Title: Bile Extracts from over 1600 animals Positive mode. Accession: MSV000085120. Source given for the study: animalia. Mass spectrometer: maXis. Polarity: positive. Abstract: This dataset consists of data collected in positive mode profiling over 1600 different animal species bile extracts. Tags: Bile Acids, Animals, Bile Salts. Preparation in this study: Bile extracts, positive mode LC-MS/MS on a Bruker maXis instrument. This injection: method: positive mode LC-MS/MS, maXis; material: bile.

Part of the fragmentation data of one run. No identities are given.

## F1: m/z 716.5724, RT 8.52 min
98.9888;62
135.0183;82
174.9577;130
184.0735;999
200.9511;158
211.1947;65
226.9482;147
252.2628;206
253.0567;66
253.2673;150
264.2680;886
265.2710;214
282.2653;132
310.8284;75
310.9254;177
320.8598;89
335.9236;70
377.2935;60
378.8956;69
378.9262;87
380.9427;61
388.8598;62
401.2808;68
441.3021;89
507.4300;90
518.4852;162
529.1377;73
536.5056;78

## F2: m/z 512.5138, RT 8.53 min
184.0566;62
224.1119;60
242.9448;63
262.8663;60
283.2619;104
449.3469;54
492.3134;62
512.5117;999

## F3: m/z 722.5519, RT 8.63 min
133.0881;30
135.0008;30
158.9630;50
184.0739;602
185.0783;45
189.0917;34
216.9239;46
226.9541;38
244.9786;118
270.9741;50
312.9608;57
327.1766;35
381.3118;33
415.2814;32
415.3215;46
417.3022;29
441.0520;29
441.2874;54
542.3244;30
542.4766;42
666.4801;80
695.5504;30
722.5592;999

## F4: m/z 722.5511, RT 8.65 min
107.0822;20
135.0029;27
158.9605;17
184.0723;302
184.8949;16
185.0747;41
195.1215;18
200.9487;50
226.9472;35
244.9513;26
244.9732;36
270.9745;27
295.1543;16
339.0821;19
378.8155;16
383.8468;18
385.1298;18
424.2748;17
433.1783;19
448.9031;21
472.9356;16
540.4824;39
541.4808;16
542.4863;42
560.5032;24
666.4631;22
704.5434;20
722.5546;999

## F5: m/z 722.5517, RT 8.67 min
134.9886;36
158.9652;40
174.9332;35
177.0761;27
184.0729;475
200.9068;31
200.9538;45
226.9481;98
232.9109;28
244.9843;49
252.8714;30
312.8433;23
315.0012;26
349.2043;24
373.7211;24
404.9276;33
415.3119;38
445.8182;24
446.8846;27
504.3241;25
542.3278;25
542.4843;69
555.3463;27
560.5112;23
666.4731;33
666.5117;32
691.5931;23
722.5544;999

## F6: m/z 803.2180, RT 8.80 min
135.0019;44
175.1254;50
184.0104;40
184.0721;999
185.0745;54
200.9523;138
216.9172;57
226.9125;40
226.9518;203
247.8226;39
270.9735;39
294.9013;43
294.9396;61
327.2223;60
328.8930;44
336.9251;36
371.2352;37
394.8730;35
396.8941;97
420.8488;36
430.9081;42
440.3626;39
469.3335;71
472.7858;35
542.8865;41
668.8608;36
679.4621;40
800.5876;63

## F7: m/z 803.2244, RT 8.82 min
121.0611;38
158.9597;91
184.0711;999
185.0737;61
200.9456;88
209.1104;36
226.9505;261
238.8194;35
268.9446;41
270.9782;65
326.9005;43
329.0280;33
336.9075;101
352.8839;42
353.1925;38
362.8861;39
362.9232;102
394.8826;126
397.9361;41
404.9061;66
462.8697;58
469.3342;41
515.3075;48
606.4121;34
783.5372;40
800.4315;56
801.5711;43
801.7160;48

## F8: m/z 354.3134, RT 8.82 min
135.0027;41
143.0739;53
144.0833;53
158.9643;37
159.9734;34
184.0760;45
354.3120;999

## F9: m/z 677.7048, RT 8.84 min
135.0022;99
158.9700;60
175.0440;38
184.0692;43
199.1024;43
200.9519;999
202.9455;43
226.9477;124
268.9084;54
270.9708;145
336.9269;489
396.3035;38
404.9101;198
472.9141;51
539.7425;39
544.2765;67
674.5950;44
675.4106;65
675.5272;61
675.5818;47

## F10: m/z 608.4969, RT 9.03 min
133.0038;25
134.9603;16
134.9800;16
135.0002;40
200.9180;50
200.9528;445
201.9519;19
216.9211;18
218.9268;21
226.9467;45
265.9747;16
270.9782;36
283.2650;36
286.9122;21
328.2155;17
330.2629;16
336.8974;21
336.9324;52
356.0755;20
489.5384;16
608.5012;999

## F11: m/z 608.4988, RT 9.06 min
132.9837;52
135.0012;123
158.9636;126
196.0962;39
200.9129;38
200.9509;547
201.9524;64
216.9259;55
226.9466;56
283.2663;182
336.9076;42
404.9026;69
605.3983;56
608.4969;999

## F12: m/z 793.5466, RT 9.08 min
134.9759;67
134.9975;82
146.9807;154
158.9669;79
184.8819;56
200.9479;137
216.9188;122
218.9175;100
226.9509;279
233.1832;58
262.9483;59
270.9413;60
270.9710;69
294.9294;60
333.2132;94
333.2398;77
408.8664;65
542.4840;999
543.4225;87
543.4916;192
666.4723;572
667.3925;75
667.4830;249
725.5054;175
725.5611;492
726.5032;149
726.5653;268
727.5562;160

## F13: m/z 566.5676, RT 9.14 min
135.0024;23
158.8994;18
158.9622;201
184.8845;19
226.9496;264
264.2659;36
383.0171;37
563.3679;21
566.5659;999

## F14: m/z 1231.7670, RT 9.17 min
226.9546;117
725.5678;82
1117.6447;124
1118.6367;225
1119.5978;120
1119.6536;166
1120.5808;52
1120.6484;67
1156.6620;180
1157.5413;112
1157.6943;999
1158.5771;101
1158.7075;723
1159.5693;65
1159.7163;309
1174.7056;50
1175.6837;130
1175.7106;135
1176.6853;82
1176.7318;71
1177.7035;48
1198.7711;122
1199.7705;58
1200.7574;63
1213.7820;63
1214.7496;75
1215.7709;63
1231.7686;604

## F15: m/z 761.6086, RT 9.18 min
179.0990;62
216.9157;58
218.9243;55
226.9542;203
261.1107;53
261.1458;156
331.1534;60
331.2239;474
332.1762;47
332.2232;161
335.2461;64
352.8979;63
367.1636;85
367.2447;611
368.2522;77
452.3565;999
453.3259;126
453.3607;289
454.3506;66
493.3766;63
560.2776;49
560.5390;58
594.4619;95
609.4033;61
609.4885;461
610.4819;201
611.4921;48
759.5706;65

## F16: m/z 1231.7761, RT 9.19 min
259.1650;109
703.4185;79
704.4530;68
994.6011;80
1026.5739;60
1117.6332;198
1118.6237;232
1119.6396;218
1120.6580;73
1156.5940;78
1156.6929;209
1157.5605;148
1157.7024;999
1158.5204;61
1158.7129;567
1159.7137;243
1160.7023;151
1175.7236;163
1176.7153;113
1177.7201;55
1198.7667;400
1199.6331;53
1199.7770;347
1200.7095;72
1200.7788;134
1214.7606;70
1215.7678;103
1231.7712;898

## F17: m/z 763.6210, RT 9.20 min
133.0830;59
175.1484;52
179.1015;115
184.0761;76
226.9501;101
249.1119;44
261.1342;93
261.1508;130
275.1590;56
331.2212;472
332.1456;52
332.2294;142
333.2205;51
367.1441;45
367.2462;747
368.2462;106
452.3600;999
453.3613;344
454.3328;63
455.3730;42
457.2324;51
594.4706;81
609.4137;47
609.4910;313
610.3950;44
610.4866;290
761.6114;143
763.6208;654

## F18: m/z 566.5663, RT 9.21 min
135.1122;49
158.9575;169
196.1597;49
226.9548;248
282.2688;50
564.5189;57
566.5687;999

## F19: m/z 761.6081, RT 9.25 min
179.1028;60
184.0509;78
195.0936;77
216.9202;50
226.9456;138
227.0811;54
233.1524;52
261.1484;269
262.1444;77
331.2216;624
332.2227;145
333.2084;66
333.2480;80
364.2252;66
365.2115;54
367.2382;293
368.2547;95
369.2294;55
452.2833;127
452.3630;999
453.3228;65
453.3691;249
454.3731;68
457.2159;65
594.4236;57
609.4841;360
610.4769;107
759.5978;54

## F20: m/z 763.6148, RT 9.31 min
158.9614;63
189.1700;90
204.0721;68
216.9229;180
226.9533;247
261.1459;347
331.2220;819
332.2270;282
333.2481;127
347.2201;63
352.8946;81
362.9344;79
364.2253;69
367.1489;68
367.2419;623
368.2082;101
368.2463;168
452.2586;84
452.3554;999
453.3634;460
454.3518;90
594.4593;78
609.4127;150
609.4655;357
610.4771;213
761.4848;86
761.5993;272
763.6145;791

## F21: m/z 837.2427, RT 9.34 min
158.9619;74
159.9547;59
167.0869;88
220.0685;59
226.9516;999
228.9557;113
252.8546;76
270.9810;97
294.9319;132
301.1581;54
361.3478;55
362.9099;182
430.8713;113
430.9106;221
431.9274;79
468.7964;53
498.9071;72
560.4880;124
561.5112;201
718.4835;57
725.5530;53
767.9830;80
777.6150;81
833.5648;63
833.6068;89
835.4687;75
835.5652;74
835.6030;79

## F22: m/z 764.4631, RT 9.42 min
115.0729;27
158.9619;999
159.9654;60
216.9204;46
218.9108;47
226.9125;67
226.9523;728
227.9525;51
261.1335;47
331.2133;100
332.2194;67
333.2332;41
365.2142;24
367.2143;40
367.2449;75
452.3651;325
453.3591;80
560.2797;25
560.4948;422
561.4043;43
561.4980;217
562.5131;62
609.4385;37
609.4772;80
610.4303;32
610.4716;27
761.6034;35
762.6240;28

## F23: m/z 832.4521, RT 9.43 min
114.0485;10
135.0025;14
155.1046;11
158.9629;444
184.8922;27
211.1035;13
216.9134;12
218.9139;16
219.1689;10
226.9506;999
227.9538;37
233.1653;10
239.1003;16
252.8717;21
294.8925;18
294.9291;56
296.9211;12
332.2215;11
352.7957;10
360.3282;10
408.2437;13
560.5027;147
561.4972;61
562.5167;26
569.3658;10
609.4825;16
829.6610;17

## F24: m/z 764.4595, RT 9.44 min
158.9212;34
158.9640;817
159.9625;70
200.9564;51
216.9214;89
218.9164;53
226.9509;999
227.9640;35
261.1397;158
317.1917;33
331.2143;242
332.2145;55
333.2573;32
356.2621;36
367.1854;40
367.2393;109
368.2389;37
452.3604;497
453.3229;44
453.3647;107
454.3813;55
560.2497;57
560.5013;367
561.5050;194
562.5111;36
609.4761;121
610.4750;62
761.6057;111

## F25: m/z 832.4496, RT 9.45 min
158.9286;32
158.9616;388
160.9590;20
176.0667;14
184.0775;17
197.1162;23
200.9530;20
216.9247;29
226.8675;15
226.9507;999
227.9475;35
261.1439;15
270.9485;18
286.9536;20
294.9319;62
299.0550;30
314.2077;13
324.8780;13
352.8792;26
356.0461;17
357.2128;13
452.3551;18
560.3400;14
560.3970;17
560.4958;176
561.3679;17
561.5001;53
830.6487;14

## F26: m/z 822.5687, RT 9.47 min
158.9618;59
208.1718;50
216.8620;82
216.9222;999
217.9189;54
218.9182;379
226.9479;98
233.0596;52
252.1851;46
255.1436;60
284.8826;79
284.9093;212
286.9009;48
313.1890;54
313.3756;52
329.1732;52
352.9043;52
404.9091;52
409.2609;45
438.3245;46
439.1978;52
560.3898;69
560.4210;110
560.5012;422
561.3964;54
561.5154;117
562.4954;58
820.6259;143

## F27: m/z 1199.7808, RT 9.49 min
226.9470;28
362.9004;15
462.1973;14
498.8507;18
725.5438;23
726.5620;25
900.5518;15
1197.6473;23
1197.7072;31
1197.7727;49
1199.7755;999

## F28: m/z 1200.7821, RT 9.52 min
226.9532;74
456.8138;28
530.8769;35
725.5224;50
726.5579;34
1197.7092;40
1197.7650;55
1198.6964;65
1198.7626;46
1200.7799;999

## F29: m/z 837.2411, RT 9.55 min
144.0958;32
158.9636;211
226.9497;999
227.9583;58
233.1754;23
252.8654;32
270.9730;27
294.9400;92
362.9228;155
363.9218;36
371.0493;31
430.9089;192
452.7583;26
498.9020;56
561.4393;25
561.5072;50
562.5200;65
563.4665;36
563.5125;60
566.8847;32
634.8414;31
765.5967;26
778.5712;34
779.5764;30
780.6217;29
833.7005;32
834.5477;35
834.5895;25

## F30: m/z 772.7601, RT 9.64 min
158.9635;157
162.0497;59
200.9481;119
218.9194;88
226.8927;59
226.9503;999
228.9613;53
243.9381;65
294.9254;111
306.9718;51
336.9306;82
362.9260;462
412.8417;58
427.2529;51
430.9028;222
436.8696;64
437.1970;72
448.9482;50
498.8546;49
498.9017;49
562.5145;87
566.8926;51
574.5124;47
575.4705;47
632.9571;52
704.6517;94
705.6320;47
731.0051;59

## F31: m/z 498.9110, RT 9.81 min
148.0059;56
149.0833;47
158.9661;999
176.9934;53
194.0564;49
226.9155;132
226.9534;556
227.8947;53
339.3037;48
439.1587;51
480.3709;58

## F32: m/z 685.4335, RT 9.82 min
271.1418;10
685.4336;999

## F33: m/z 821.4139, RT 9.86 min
134.9993;15
156.1385;13
157.0830;27
158.0828;14
162.1030;13
216.9303;23
218.9191;12
226.9482;19
282.2818;11
342.8815;13
685.4336;999
686.2809;22
686.4419;453
687.3331;22
687.4399;127
688.4503;11
703.4402;18
726.4572;18
727.4794;11

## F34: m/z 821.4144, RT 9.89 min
135.0055;29
158.0888;18
158.9652;34
191.0915;20
200.9498;35
216.9226;59
218.9162;26
226.9516;107
256.9692;17
270.9734;20
300.2803;39
305.9994;20
326.8969;20
352.8936;45
406.9637;19
416.9499;18
560.4758;17
588.5345;20
638.5546;19
685.2133;20
685.2981;59
685.4381;999
686.4369;385
687.4388;76
688.4249;18
703.4406;24
726.4211;20
726.4751;24

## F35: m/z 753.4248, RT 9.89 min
107.9730;53
216.9155;86
218.9212;44
226.9536;132
267.1118;39
295.1943;34
301.2048;46
331.2115;40
429.2897;35
429.7655;43
551.3239;51
588.5128;37
605.8965;36
685.2777;82
685.3333;95
685.4329;999
686.2857;44
686.3858;147
686.4481;539
687.4417;163
688.4412;101
727.4869;55

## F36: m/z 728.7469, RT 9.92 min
589.5352;27
666.4797;11
667.4808;10
685.2005;15
685.4346;999
686.4374;500
687.4399;123
688.4407;24
703.4621;12
725.5604;10
726.4664;12

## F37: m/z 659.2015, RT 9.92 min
135.9986;22
200.9575;20
216.9206;48
226.9448;59
253.1960;17
315.2187;19
352.8902;30
378.3307;46
439.2186;24
495.2497;57
503.2978;18
512.3251;19
551.3136;37
588.4244;94
588.5323;999
589.4264;52
589.5381;569
590.4633;22
590.5416;100
591.5414;40
607.3889;81
623.4723;29
624.5715;120
625.5197;23
625.5698;51
656.6097;264
657.4855;18
657.6037;255

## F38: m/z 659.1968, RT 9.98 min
135.1148;46
158.9635;50
200.9542;72
216.9275;126
226.9446;134
261.2616;46
264.2819;37
354.9075;43
376.2972;37
376.3313;53
378.3493;59
379.3255;44
495.2769;45
551.3326;49
579.3486;38
588.4149;83
588.5328;999
589.4564;74
589.5336;554
590.5405;151
607.4052;48
624.5832;174
625.5767;149
626.5782;38
656.4922;59
656.6116;799
657.5218;54
657.6127;506

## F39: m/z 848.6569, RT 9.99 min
135.0032;24
158.9602;44
184.1587;19
185.1038;35
200.9542;42
216.9243;75
218.9193;51
226.9191;17
226.9514;61
244.9591;19
244.9862;32
270.9671;18
326.9088;18
366.9715;18
390.8637;17
436.8409;17
583.3968;16
588.4949;17
588.5403;35
654.4292;18
685.4322;22
686.6329;18
713.5837;49
721.5652;24
727.4355;16
845.6389;17
846.6957;20
848.6613;999

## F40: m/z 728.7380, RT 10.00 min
158.9667;18
226.9513;44
317.2050;12
542.4844;20
543.4989;38
589.5350;44
590.5320;23
666.4279;21
666.4897;36
667.4839;38
685.1979;20
685.4328;999
686.2380;11
686.2759;13
686.3312;54
686.4376;526
686.5303;11
687.4399;136
688.4025;12
688.4547;29
703.4214;13
703.4652;19
704.4594;13
725.5495;47
726.5577;35

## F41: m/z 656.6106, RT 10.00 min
120.9734;55
135.0003;129
200.9576;126
216.9169;118
218.8992;52
226.9501;217
244.9797;87
263.2778;63
270.9759;62
282.7776;57
315.0700;49
376.3223;201
378.3220;108
379.3538;50
588.5284;803
589.4741;68
589.5219;247
589.5506;232
590.5355;87
624.5740;559
625.5832;352
626.5385;57
626.5881;97
653.5575;62
653.6100;50
654.5759;59
654.6154;90
656.6050;999

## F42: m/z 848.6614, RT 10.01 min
158.9215;11
158.9573;24
185.1178;20
186.1041;11
200.9549;11
216.9169;32
218.9156;12
226.9456;66
270.9737;18
294.9423;12
381.1865;11
397.0269;14
437.8835;15
588.5498;27
666.4901;18
714.5961;14
848.6583;999

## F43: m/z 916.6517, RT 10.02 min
146.9762;49
158.9622;98
200.9524;82
216.9248;48
225.0416;37
226.9387;128
244.9795;32
270.9706;50
284.9114;34
312.0408;59
369.0376;31
420.9007;51
448.9198;36
520.8364;40
566.8856;42
577.0268;31
785.6581;32
848.4374;44
848.4974;84
848.6606;999
849.5565;93
849.6647;640
850.6288;175
850.6760;158
851.6797;51
871.6545;40
914.7766;33

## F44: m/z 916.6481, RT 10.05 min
158.9620;41
188.0849;19
216.9025;40
216.9257;44
226.8951;27
226.9531;142
250.1715;20
254.9910;20
294.9391;19
343.0489;20
352.8965;39
362.9206;19
666.4819;28
721.5535;21
779.5190;21
791.6596;20
848.3214;23
848.4703;53
848.5481;146
848.6607;999
849.5101;38
849.6658;645
850.5282;24
850.6670;179
851.6846;37
870.5905;35
870.6559;28
871.5704;29

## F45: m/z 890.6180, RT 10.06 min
135.0030;41
158.9604;50
200.9483;66
216.9091;30
225.0373;28
226.9525;93
270.9786;35
315.0041;35
362.9324;30
420.8834;33
425.3736;28
430.9164;27
685.4445;34
773.4127;34
822.3460;40
822.4740;48
822.6403;999
823.6496;649
824.4230;27
824.5961;120
824.6472;233
825.6081;42
825.6438;49
844.5946;54

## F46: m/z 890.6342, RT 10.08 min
134.9963;37
158.9586;51
190.8444;24
216.9133;29
218.9280;25
226.9484;82
227.9598;30
243.9333;21
270.9762;34
342.8631;22
344.8588;25
412.8567;22
420.8829;28
536.9749;21
553.4503;32
677.6766;22
765.6486;30
822.4053;26
822.6424;999
823.2908;33
823.3674;36
823.4225;24
823.6500;668
824.6550;168
825.6107;51
826.6642;35
829.2211;29
844.6110;42

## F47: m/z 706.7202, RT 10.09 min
134.9885;46
137.0913;43
158.9655;99
162.0277;41
184.0264;71
184.0713;999
185.0727;79
195.1066;40
200.9503;139
226.9518;442
227.9509;152
248.1527;39
289.2596;57
296.9920;40
298.9716;45
300.9153;46
336.8962;43
362.9311;86
607.3876;88
641.5038;64
663.4680;52
703.5359;49
704.5552;65
704.6154;40

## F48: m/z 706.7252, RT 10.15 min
124.9977;39
130.1603;83
158.9645;116
183.1465;43
184.0306;78
184.0726;999
185.0742;90
200.9444;87
226.9516;557
239.1610;39
255.1490;41
269.0015;40
270.9725;39
286.9114;39
336.9498;40
345.8930;41
369.0966;39
430.8647;41
436.3856;51
494.9798;39
635.9609;40
663.4315;48
664.4603;47
703.5773;97
704.6213;60

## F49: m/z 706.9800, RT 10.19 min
158.9520;53
179.1202;46
184.0754;999
185.0739;138
186.1227;67
200.9098;70
200.9546;178
216.9071;71
216.9256;86
226.9447;251
227.9573;103
228.9546;92
301.0692;52
336.9175;60
336.9421;73
337.2236;52
352.8680;65
356.8000;48
381.2365;46
431.3031;60
432.9348;53
437.2623;71
493.3378;62
551.3380;57
607.3516;47
663.4533;46
704.6006;59
704.6450;91

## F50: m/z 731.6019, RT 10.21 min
135.0047;33
149.1176;29
158.9596;94
176.1364;30
195.1110;30
208.8915;29
226.9514;143
256.9609;32
301.1977;31
319.2165;47
320.9650;33
333.1469;33
333.2052;92
335.1130;36
335.2201;999
336.2238;207
342.8856;32
367.7341;29
660.5645;49
687.2718;29
687.4064;30
687.4538;48
688.4588;58
729.5767;48
731.5911;700

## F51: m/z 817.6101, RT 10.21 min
158.9707;42
184.0768;130
185.0751;38
189.1691;38
216.9156;85
226.9520;147
232.1279;44
243.0549;45
270.9733;236
323.2803;38
352.8839;37
362.9266;46
392.8521;40
420.8736;69
472.9179;37
610.2596;37
684.5449;46
684.5892;65
687.6121;39
797.6021;42
814.7094;51
815.6155;39
817.6072;999
